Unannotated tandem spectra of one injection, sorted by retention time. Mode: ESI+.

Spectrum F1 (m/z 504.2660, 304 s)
    504.2690 [1.00]
    356.1913 [0.12]
    486.2576 [0.11]
    460.2851 [0.11]
    258.1506 [0.11]
    251.8152 [0.11]
    345.1215 [0.10]
    443.1129 [0.10]
    425.2579 [0.09]
    445.2243 [0.09]
    442.2639 [0.09]
    385.2853 [0.08]
    389.1421 [0.08]
    286.1798 [0.08]

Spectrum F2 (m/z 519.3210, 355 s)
    260.1649 [1.00]
    261.1684 [0.18]
    258.1826 [0.12]
    269.0944 [0.07]
    211.0797 [0.07]
    133.0825 [0.07]
    370.0237 [0.07]
    368.1601 [0.07]
    431.8129 [0.07]
    328.8734 [0.07]
    193.1537 [0.07]
    306.9485 [0.07]
    505.2278 [0.07]
    236.0947 [0.06]

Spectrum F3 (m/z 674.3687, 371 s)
    260.1646 [1.00]
    261.1678 [0.24]
    437.1926 [0.22]
    258.1479 [0.15]
    438.1917 [0.07]
    260.2120 [0.05]
    262.1732 [0.05]
    259.1520 [0.04]
    268.0521 [0.03]

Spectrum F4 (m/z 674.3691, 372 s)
    260.1638 [1.00]
    437.1931 [0.26]
    258.1480 [0.21]
    261.1687 [0.16]
    259.1594 [0.10]
    414.7034 [0.05]
    493.2588 [0.05]
    175.0663 [0.05]
    257.0946 [0.05]
    185.1305 [0.05]
    394.3078 [0.05]
    222.0909 [0.05]
    619.2518 [0.05]
    184.0097 [0.05]

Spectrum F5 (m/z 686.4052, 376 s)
    272.2020 [1.00]
    270.1848 [0.85]
    273.2006 [0.29]
    437.1956 [0.26]
    271.1889 [0.18]
    272.1652 [0.13]
    478.8846 [0.11]
    515.2725 [0.11]
    683.3205 [0.11]
    366.0580 [0.11]
    282.1690 [0.11]
    495.0970 [0.09]
    419.2049 [0.09]
    425.2213 [0.09]

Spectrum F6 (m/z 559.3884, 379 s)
    272.2004 [1.00]
    288.1966 [0.56]
    270.1843 [0.34]
    273.2021 [0.29]
    290.2063 [0.23]
    289.2004 [0.19]
    271.1843 [0.16]
    317.1628 [0.15]
    270.2237 [0.15]
    319.1448 [0.13]
    157.0845 [0.12]
    108.9466 [0.12]
    237.1251 [0.11]
    319.1909 [0.11]

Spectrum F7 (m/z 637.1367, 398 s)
    260.1662 [1.00]
    536.0918 [0.75]
    459.1013 [0.39]
    175.0622 [0.35]
    537.0977 [0.34]
    294.9412 [0.33]
    164.9335 [0.22]
    296.8739 [0.22]
    343.2115 [0.21]
    249.1882 [0.20]
    300.0077 [0.19]
    492.1084 [0.19]
    294.9795 [0.19]
    425.1884 [0.19]

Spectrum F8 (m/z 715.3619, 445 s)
    577.5177 [1.00]
    578.5247 [0.20]
    715.3652 [0.19]
    313.2804 [0.15]
    282.2835 [0.14]
    439.1884 [0.11]
    210.1112 [0.09]
    319.1449 [0.09]
    357.2313 [0.09]
    394.3314 [0.09]
    110.1054 [0.08]
    111.1135 [0.08]
    123.1109 [0.08]
    684.0974 [0.08]

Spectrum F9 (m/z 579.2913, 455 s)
    301.1407 [1.00]
    302.1481 [0.22]
    303.2266 [0.14]
    172.9555 [0.13]
    241.0440 [0.12]
    577.3370 [0.12]
    286.3076 [0.12]
    321.2115 [0.12]
    268.1530 [0.12]
    302.2260 [0.12]
    298.2351 [0.12]
    337.1183 [0.11]
    357.2388 [0.11]
    394.2486 [0.11]

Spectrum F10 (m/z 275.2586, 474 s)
    175.0618 [1.00]
    188.0692 [0.35]
    147.0646 [0.23]
    202.0838 [0.20]
    146.0567 [0.20]
    132.0393 [0.15]
    162.0588 [0.15]
    104.0481 [0.13]
    178.0457 [0.12]
    230.1221 [0.12]
    174.0512 [0.12]
    176.0661 [0.10]
    190.9279 [0.09]
    93.0564 [0.08]

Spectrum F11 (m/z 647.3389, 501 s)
    647.3395 [1.00]
    350.2604 [0.23]
    363.2578 [0.19]
    377.2612 [0.19]
    376.2439 [0.16]
    124.0301 [0.15]
    447.3407 [0.15]
    293.2047 [0.15]
    365.2594 [0.15]
    184.0663 [0.15]
    353.2710 [0.14]
    349.2297 [0.14]
    165.1071 [0.14]
    391.3213 [0.14]

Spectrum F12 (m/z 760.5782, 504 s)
    184.0730 [1.00]
    760.5687 [0.32]
    133.0850 [0.22]
    177.1100 [0.19]
    85.0960 [0.16]
    89.0599 [0.15]
    309.2028 [0.15]
    421.2345 [0.15]
    351.2488 [0.14]
    389.2603 [0.13]
    421.2957 [0.13]
    341.3142 [0.13]
    609.0604 [0.12]
    365.2334 [0.12]

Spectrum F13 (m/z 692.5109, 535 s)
    692.5018 [1.00]
    551.5085 [0.49]
    552.5096 [0.46]
    239.2336 [0.34]
    97.1054 [0.30]
    369.1445 [0.26]
    245.7483 [0.26]
    358.2875 [0.26]
    347.2368 [0.25]
    575.5040 [0.25]
    335.2082 [0.25]
    349.2622 [0.25]
    262.8538 [0.24]
    390.2916 [0.24]

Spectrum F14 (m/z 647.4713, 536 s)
    647.4678 [1.00]
    319.2263 [0.18]
    294.7027 [0.13]
    560.5103 [0.13]
    304.2690 [0.12]
    379.2804 [0.11]
    348.3081 [0.11]
    321.2032 [0.10]
    335.2227 [0.10]
    335.1863 [0.10]
    289.2140 [0.10]
    613.3591 [0.10]
    185.8856 [0.10]
    335.2773 [0.10]

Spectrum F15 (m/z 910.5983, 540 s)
    577.5161 [1.00]
    162.0739 [0.62]
    578.5198 [0.57]
    575.5043 [0.25]
    576.5114 [0.23]
    579.5225 [0.17]
    910.5991 [0.16]
    313.2765 [0.09]
    334.0861 [0.08]
    560.4982 [0.07]
    584.3927 [0.06]
    576.5709 [0.05]
    339.2855 [0.05]
    285.0007 [0.05]

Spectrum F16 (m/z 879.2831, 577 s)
    471.1057 [1.00]
    473.1034 [0.64]
    472.1093 [0.28]
    474.1115 [0.09]
    172.1143 [0.05]
    476.1052 [0.04]
    549.4830 [0.04]
    286.0256 [0.04]
    283.2890 [0.04]
    489.2896 [0.04]
    454.4834 [0.04]
    253.0695 [0.03]
    174.1027 [0.03]
    475.0993 [0.03]

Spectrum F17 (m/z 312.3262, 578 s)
    186.0549 [1.00]
    175.0627 [0.61]
    312.3286 [0.54]
    188.0737 [0.46]
    174.0524 [0.33]
    146.0610 [0.30]
    189.0737 [0.24]
    310.3075 [0.20]
    94.0660 [0.19]
    88.0724 [0.16]
    74.9092 [0.15]
    241.1184 [0.15]
    188.1123 [0.14]
    189.1005 [0.14]

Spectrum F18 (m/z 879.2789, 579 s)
    471.1070 [1.00]
    473.1051 [0.85]
    472.1086 [0.24]
    474.1102 [0.15]
    471.1720 [0.11]
    876.4475 [0.10]
    305.9780 [0.10]
    172.1083 [0.08]
    454.2798 [0.08]
    475.0982 [0.08]
    477.3506 [0.08]
    494.5755 [0.07]
    499.3346 [0.07]
    173.1125 [0.07]

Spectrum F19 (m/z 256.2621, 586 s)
    186.0540 [1.00]
    175.0628 [0.56]
    200.0777 [0.30]
    147.0652 [0.28]
    187.0593 [0.17]
    160.0710 [0.14]
    214.0891 [0.13]
    188.0656 [0.12]
    196.0963 [0.12]
    161.0534 [0.11]
    107.0585 [0.11]
    130.0645 [0.11]
    203.0887 [0.10]
    104.0482 [0.10]

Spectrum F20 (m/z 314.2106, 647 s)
    175.0613 [1.00]
    314.2065 [0.61]
    186.0524 [0.56]
    312.3255 [0.55]
    188.0669 [0.33]
    202.0824 [0.21]
    146.0569 [0.20]
    147.0649 [0.17]
    98.9811 [0.13]
    189.0728 [0.12]
    149.0728 [0.12]
    176.0655 [0.12]
    230.1268 [0.11]
    121.0986 [0.11]

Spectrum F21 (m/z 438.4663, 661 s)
    438.4664 [1.00]
    242.2479 [0.21]
    132.0798 [0.19]
    193.1232 [0.19]
    288.8895 [0.16]
    95.0807 [0.16]
    264.2478 [0.15]
    301.1460 [0.15]
    339.3552 [0.15]
    149.0965 [0.14]
    212.0894 [0.14]
    409.3808 [0.14]
    182.0249 [0.14]
    383.3725 [0.14]

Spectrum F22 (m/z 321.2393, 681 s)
    131.0606 [1.00]
    239.1310 [0.99]
    275.1802 [0.97]
    213.1253 [0.90]
    144.0595 [0.87]
    273.1757 [0.87]
    177.1263 [0.86]
    184.9815 [0.86]
    127.1061 [0.80]
    178.1304 [0.79]
    150.0641 [0.77]
    124.1030 [0.75]
    126.0862 [0.75]
    203.1336 [0.75]

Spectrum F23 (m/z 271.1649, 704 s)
    186.0540 [1.00]
    230.1386 [0.49]
    175.0639 [0.43]
    159.0696 [0.38]
    227.1269 [0.28]
    172.0798 [0.25]
    184.0750 [0.24]
    189.1118 [0.23]
    188.0684 [0.22]
    165.0765 [0.19]
    81.0664 [0.18]
    108.0604 [0.18]
    136.0804 [0.18]
    118.0621 [0.17]

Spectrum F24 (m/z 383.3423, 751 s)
    383.3422 [1.00]
    171.0878 [0.13]
    158.0861 [0.10]
    121.0682 [0.06]
    291.1104 [0.06]
    106.0612 [0.05]
    80.9412 [0.05]
    230.1587 [0.05]
    214.2518 [0.05]
    202.0502 [0.05]
    365.2178 [0.05]
    95.0828 [0.05]
    223.1853 [0.05]
    355.3065 [0.05]

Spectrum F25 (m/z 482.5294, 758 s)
    482.5335 [1.00]
    254.2827 [0.24]
    464.5197 [0.19]
    480.5523 [0.16]
    282.3178 [0.16]
    230.2478 [0.12]
    226.2472 [0.11]
    97.1035 [0.11]
    480.4210 [0.11]
    258.2751 [0.10]
    268.2928 [0.09]
    228.2322 [0.08]
    259.1129 [0.08]
    407.1761 [0.08]

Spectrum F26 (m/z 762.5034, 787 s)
    762.5030 [1.00]
    184.0710 [0.51]
    124.0855 [0.18]
    480.2400 [0.15]
    415.2174 [0.14]
    86.1075 [0.13]
    480.2730 [0.13]
    272.9855 [0.11]
    625.5323 [0.11]
    184.9736 [0.11]
    279.2381 [0.11]
    167.9807 [0.10]
    406.2141 [0.10]
    647.4543 [0.10]

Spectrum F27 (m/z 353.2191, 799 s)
    230.1384 [1.00]
    148.0854 [0.83]
    124.0837 [0.41]
    231.1356 [0.16]
    213.1124 [0.14]
    149.0872 [0.14]
    172.0886 [0.10]
    256.1198 [0.09]
    230.0464 [0.09]
    124.9926 [0.09]
    97.0681 [0.09]
    124.1096 [0.08]
    230.9729 [0.08]
    149.0648 [0.08]

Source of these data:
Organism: Pseudomonas aeruginosa
Instrument: maXis
Strain: PA14
Treatment: no bicarbonate (control)
Project: Bicarbonate and Pseudomonas 3D
MassIVE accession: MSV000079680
